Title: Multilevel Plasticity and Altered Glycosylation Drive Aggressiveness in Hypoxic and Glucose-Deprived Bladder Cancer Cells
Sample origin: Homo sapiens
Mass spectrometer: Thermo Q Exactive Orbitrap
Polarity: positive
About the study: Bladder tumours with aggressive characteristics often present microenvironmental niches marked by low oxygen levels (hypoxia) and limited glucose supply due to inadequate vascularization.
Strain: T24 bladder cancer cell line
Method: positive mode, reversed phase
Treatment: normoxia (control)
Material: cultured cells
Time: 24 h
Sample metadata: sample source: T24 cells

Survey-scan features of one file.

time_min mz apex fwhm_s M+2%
15.53 111.0669 4.6e5 12 -
15.53 307.9537 4.5e5 4 -
15.53 266.9272 4.4e5 5 -
15.53 152.0360 4.3e5 9 -
15.53 261.1307 3.6e5 5 -
15.55 125.9864 1.6e7 19 -
15.55 167.0128 1.4e7 9 -
15.55 130.1591 1.2e7 6 -
15.55 102.0343 1.2e7 14 -
15.55 181.9882 4.3e6 14 -
15.55 255.9440 3.4e6 5 -
15.55 174.1852 2.4e6 5 -
15.55 139.0179 2.1e6 13 -
15.55 270.9194 1.7e6 6 -
15.55 102.5360 1.0e6 14 -
15.55 111.0395 1.0e6 11 -
15.55 214.9174 9.5e5 5 -
15.55 311.9458 9.1e5 5 -
15.55 112.9787 7.5e5 15 -
15.55 122.5474 6.3e5 9 -
15.55 154.0049 6.3e5 9 -
15.55 184.9856 6.3e5 9 -
15.55 298.8771 6.2e5 9 -
15.55 297.8802 5.2e5 6 -
15.55 338.9067 3.8e5 5 -
15.55 365.8676 3.6e5 5 -
15.55 366.8645 3.6e5 8 -
15.55 164.0668 3.6e5 17 -
15.55 339.9035 3.5e5 8 -
15.57 153.9933 4.0e6 15 -
15.57 109.5220 3.5e6 14 -
15.57 271.9162 2.1e6 19 -
15.57 139.9879 1.2e6 11 -
15.57 111.0206 1.1e6 10 -
15.57 312.9426 8.2e5 13 -
15.57 115.9643 6.9e5 5 -
15.57 156.9907 6.9e5 11 -
15.57 141.9833 5.3e5 10 -
15.57 112.0183 4.7e5 10 -
15.57 109.0227 4.2e5 4 -
15.59 89.5073 4.0e6 5 -
15.59 147.0308 4.2e5 11 -
15.61 81.5212 4.9e6 15 -
15.61 144.9821 4.5e6 13 44
15.61 123.0405 3.8e6 28 15
15.61 97.9918 2.7e6 18 -
15.61 94.0456 1.8e6 23 -
15.61 301.1407 1.7e6 13 -
15.61 89.0089 1.2e6 34 -
15.61 110.5221 8.9e5 6 -
15.61 124.0413 4.7e5 28 -
15.61 121.9582 4.4e5 8 -
15.61 91.0281 4.3e5 29 -
15.61 190.9793 4.1e5 10 -
15.61 99.0140 3.6e5 6 -
15.63 110.0204 1.1e7 26 -
15.63 109.0228 6.8e5 19 -
15.63 178.9907 4.3e5 10 -
15.63 300.9202 4.2e5 21 -
15.63 125.9643 4.0e5 28 -
15.63 205.9716 3.9e5 9 -
15.66 145.0352 5.0e6 19 -
15.66 166.9711 1.4e6 8 -
15.66 165.9829 5.2e5 18 -
15.68 194.9661 3.9e6 10 9
15.68 152.9949 1.2e6 30 -
15.68 222.9608 7.6e5 15 -
15.68 140.9513 5.8e5 30 -
15.68 82.0144 5.5e5 35 -
15.68 155.9905 4.1e5 30 -
15.70 154.9901 1.8e7 30 -
15.70 231.9708 1.2e6 16 -
15.70 203.9760 1.1e6 15 -
15.70 215.9933 3.7e5 18 -
15.72 143.0395 3.8e7 21 -
15.72 162.0705 5.6e5 15 -
15.76 141.9586 7.0e6 14 -
15.76 158.0028 9.8e5 31 -
15.76 246.9461 6.1e5 18 -
15.78 102.0135 1.1e7 40 -
15.78 247.9431 2.7e6 20 -
15.78 144.0428 1.6e6 20 -
15.78 219.9482 1.5e6 20 -
15.78 144.0236 8.7e5 35 -
15.78 138.9953 6.9e5 33 -
15.80 183.9888 4.4e5 40 -
15.80 90.0090 3.5e5 11 -
15.82 147.0344 3.8e5 25 -
15.84 172.9563 3.9e5 31 -
15.91 214.0399 4.4e5 24 -
15.93 113.9640 3.0e7 135 -
15.93 89.5073 5.4e6 38 -
15.93 169.9773 3.2e6 25 -
15.93 246.9354 6.0e5 25 -
15.93 88.5097 3.8e5 38 -
15.95 99.0142 5.0e5 40 -
15.97 171.9929 1.1e7 20 -
15.97 111.9848 8.0e5 26 -
15.99 199.9878 5.9e5 28 -
15.99 195.9246 5.4e5 30 -
15.99 149.9561 3.9e5 20 -
15.99 90.0090 3.8e5 12 -
16.03 169.9976 7.0e5 28 -
16.07 275.8888 9.8e5 47 -
16.16 148.9770 7.3e6 51 -
16.41 141.9586 1.2e7 56 -
16.58 79.0219 3.6e6 61 -
16.71 163.0389 6.8e6 73 -
16.95 84.0814 2.8e6 80 -
17.03 148.9770 4.3e6 18 -
17.38 148.9771 4.2e6 30 -
